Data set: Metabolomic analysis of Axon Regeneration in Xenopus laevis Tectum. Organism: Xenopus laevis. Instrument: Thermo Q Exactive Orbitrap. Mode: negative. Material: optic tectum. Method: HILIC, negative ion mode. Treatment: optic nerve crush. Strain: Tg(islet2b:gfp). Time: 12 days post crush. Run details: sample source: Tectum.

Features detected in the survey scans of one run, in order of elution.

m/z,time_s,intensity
260.039,314,9.0e3
214.919,314,7.2e3
334.076,314,6.8e3
150.941,314,4.6e3
266.088,316,1.4e4
296.883,316,1.0e4
107.993,316,8.8e3
100.003,316,7.9e3
276.018,316,6.1e3
392.193,316,6.0e3
254.125,317,2.5e4
282.038,317,1.8e4
192.051,317,1.7e4
264.136,317,1.2e4
142.896,317,7.4e3
146.045,317,5.9e3
254.763,317,4.6e3
158.990,318,7.6e4
218.963,318,7.9e3
112.982,319,5.3e3
225.061,320,5.2e4
173.084,320,2.8e4
179.055,320,2.6e4
130.957,320,1.8e4
321.211,320,5.3e3
137.008,322,6.2e3
186.103,324,3.1e4
182.896,324,2.1e4
293.049,324,1.5e4
123.901,325,9.6e4
155.873,325,6.8e4
82.953,325,5.3e4
164.835,325,4.5e4
108.901,325,3.3e4
215.032,325,3.0e4
196.946,325,2.3e4
89.023,325,2.2e4
158.846,325,9.6e3
92.927,325,6.6e3
168.875,325,5.2e3
262.120,325,5.0e3
107.993,327,6.0e3
158.990,328,4.3e4
269.088,329,6.6e3
180.899,330,1.6e4
128.959,333,7.7e4
136.862,333,4.7e4
158.990,333,2.0e4
89.023,333,9.1e3
102.956,334,2.5e4
104.953,334,7.5e3
221.053,334,6.4e3
92.927,334,5.0e3
231.082,335,7.2e3
180.972,336,4.2e4
190.928,336,2.0e4
258.916,336,5.6e3
105.018,338,1.6e4
104.953,338,8.7e3
132.867,339,4.4e4
180.972,340,3.9e4
92.006,342,9.1e3
180.972,343,6.8e4
137.008,343,4.9e3
316.948,345,1.1e4
102.956,345,1.0e4
248.960,346,2.5e4
264.935,346,1.4e4
238.932,346,1.0e4
332.922,346,1.0e4
162.838,346,1.0e4
127.000,346,6.8e3
254.906,346,6.5e3
172.941,346,5.1e3
306.919,346,4.9e3
80.974,348,4.5e4
196.946,348,2.5e4
170.943,348,1.6e4
322.893,348,5.4e3
89.023,348,4.6e3
127.000,358,4.7e3
332.922,358,4.7e3
180.972,359,3.8e4
128.959,359,3.5e4
196.947,359,9.7e3
190.928,359,7.0e3
118.930,359,4.6e3
254.906,359,4.5e3
105.018,361,5.2e3
128.959,362,1.8e4
160.841,362,7.8e3
162.838,362,6.7e3
170.944,364,6.9e3
80.974,365,1.3e4
180.972,371,2.4e4
132.867,371,5.6e3
180.972,378,5.3e4
162.838,378,3.6e4
160.841,378,3.3e4
248.961,378,2.6e4
128.959,378,2.4e4
190.928,378,1.5e4
196.072,378,1.3e4
170.944,378,1.3e4
316.948,378,1.2e4
170.870,378,1.1e4
164.835,378,1.0e4
238.932,378,9.7e3
134.864,378,9.4e3
264.935,378,8.8e3
127.000,378,8.4e3
258.916,378,5.5e3
332.922,378,4.9e3
80.974,383,5.7e4
102.956,383,2.5e4
82.971,383,1.8e4
105.018,383,1.7e4
128.959,383,1.6e4
104.953,383,7.6e3
82.953,383,7.5e3
93.007,383,5.3e3
210.061,383,4.8e3
102.956,387,1.3e4
105.018,387,6.6e3
80.974,389,4.2e4
172.087,389,3.8e4
248.961,389,2.4e4
208.064,389,1.6e4
82.971,389,1.5e4
190.928,389,1.4e4
316.948,389,1.2e4
92.006,389,1.1e4
238.932,389,1.0e4
104.953,389,9.1e3
196.947,389,8.3e3
89.023,389,6.9e3
264.935,389,6.5e3
218.093,389,6.4e3
137.008,389,5.7e3
210.061,389,5.7e3
264.060,389,4.4e3
189.931,389,4.4e3
180.972,390,5.2e4
162.838,390,4.3e4
128.959,390,1.9e4
196.072,390,1.5e4
164.835,390,1.3e4
170.943,390,1.1e4
170.870,390,9.7e3
134.864,390,9.0e3
172.867,390,6.0e3
91.002,391,6.6e4
160.841,396,5.2e4
180.972,396,4.7e4
128.959,396,1.8e4
164.835,396,1.5e4
170.870,396,1.3e4
215.033,396,6.3e3
174.955,396,4.4e3
180.972,401,3.4e4
105.018,401,9.6e3
196.946,401,5.9e3
196.072,401,5.3e3
128.958,405,8.6e3
180.972,406,4.9e4
172.087,406,3.4e4
164.835,406,1.7e4
132.867,406,1.7e4
208.064,406,1.7e4
170.870,406,1.4e4
170.943,406,1.1e4
316.948,406,8.2e3
172.867,406,8.2e3
134.865,406,6.6e3
196.072,406,6.3e3
264.935,406,6.1e3
160.841,407,6.0e4
80.974,407,5.0e4
102.956,407,3.3e4
248.960,407,2.5e4
92.006,407,1.2e4
134.864,407,1.1e4
238.932,407,9.8e3
82.953,407,9.6e3
92.927,407,7.1e3
196.946,407,6.9e3
93.007,407,6.4e3
258.916,407,6.3e3
172.941,407,5.2e3
137.008,407,5.0e3
129.975,407,5.0e3
80.974,411,2.6e4
160.841,416,4.5e4
162.838,416,4.0e4
172.087,416,2.6e4
208.064,416,1.4e4
164.835,416,1.4e4
92.006,416,1.3e4
128.959,416,1.1e4
190.928,416,9.7e3
